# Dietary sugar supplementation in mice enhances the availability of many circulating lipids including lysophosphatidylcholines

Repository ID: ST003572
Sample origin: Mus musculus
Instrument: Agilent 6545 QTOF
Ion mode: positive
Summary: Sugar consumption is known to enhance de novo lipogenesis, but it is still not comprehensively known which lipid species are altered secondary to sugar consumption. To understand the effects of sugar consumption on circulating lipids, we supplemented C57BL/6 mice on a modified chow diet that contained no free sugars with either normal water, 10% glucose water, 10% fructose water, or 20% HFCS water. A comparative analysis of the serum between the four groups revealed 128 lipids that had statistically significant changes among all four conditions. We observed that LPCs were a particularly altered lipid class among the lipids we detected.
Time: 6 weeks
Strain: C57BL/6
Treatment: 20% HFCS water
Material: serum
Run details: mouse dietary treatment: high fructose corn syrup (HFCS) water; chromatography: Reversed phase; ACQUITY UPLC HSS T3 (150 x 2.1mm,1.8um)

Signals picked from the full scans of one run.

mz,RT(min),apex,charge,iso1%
684.6,16.60,3.4e3,1,50
629.6,16.60,1.8e4,1,40
906.6,16.60,1.6e4,1,44
889.6,16.60,1.1e4,1,45
369.4,16.61,2.1e4,1,27
911.6,16.61,1.9e4,1,45
677.6,16.61,6.8e3,1,40
368.4,16.61,6.1e3,1,34
748.6,16.61,3.8e3,1,42
816.6,16.61,3.5e3,-,-
833.6,16.61,2.5e3,-,-
726.6,16.61,2.0e3,1,56
808.6,16.64,3.5e5,1,51
834.6,16.64,6.8e3,1,50
830.6,16.65,5.3e4,1,44
796.6,16.65,4.2e3,1,47
792.6,16.65,2.0e4,1,43
429.4,16.65,7.2e3,1,30
811.6,16.65,5.3e3,-,-
716.5,16.65,2.5e3,1,46
766.5,16.66,1.9e4,1,44
814.6,16.66,3.2e3,1,58
746.6,16.70,3.3e3,1,43
874.6,16.75,2.8e3,1,55
818.6,16.80,3.4e3,1,52
796.6,16.83,3.1e3,1,52
766.6,16.83,2.7e3,1,48
748.5,16.84,1.0e4,1,47
770.5,16.85,3.7e3,1,51
796.6,16.86,3.3e3,-,-
832.6,16.87,7.0e3,1,41
772.6,16.95,2.2e3,-,-
773.6,16.98,2.1e3,-,-
911.6,16.99,1.2e4,1,46
774.5,16.99,3.9e3,1,49
629.6,16.99,1.8e4,1,42
906.6,16.99,1.2e4,1,48
889.6,16.99,7.8e3,1,51
933.5,16.99,2.3e3,-,-
810.6,17.03,3.6e4,1,42
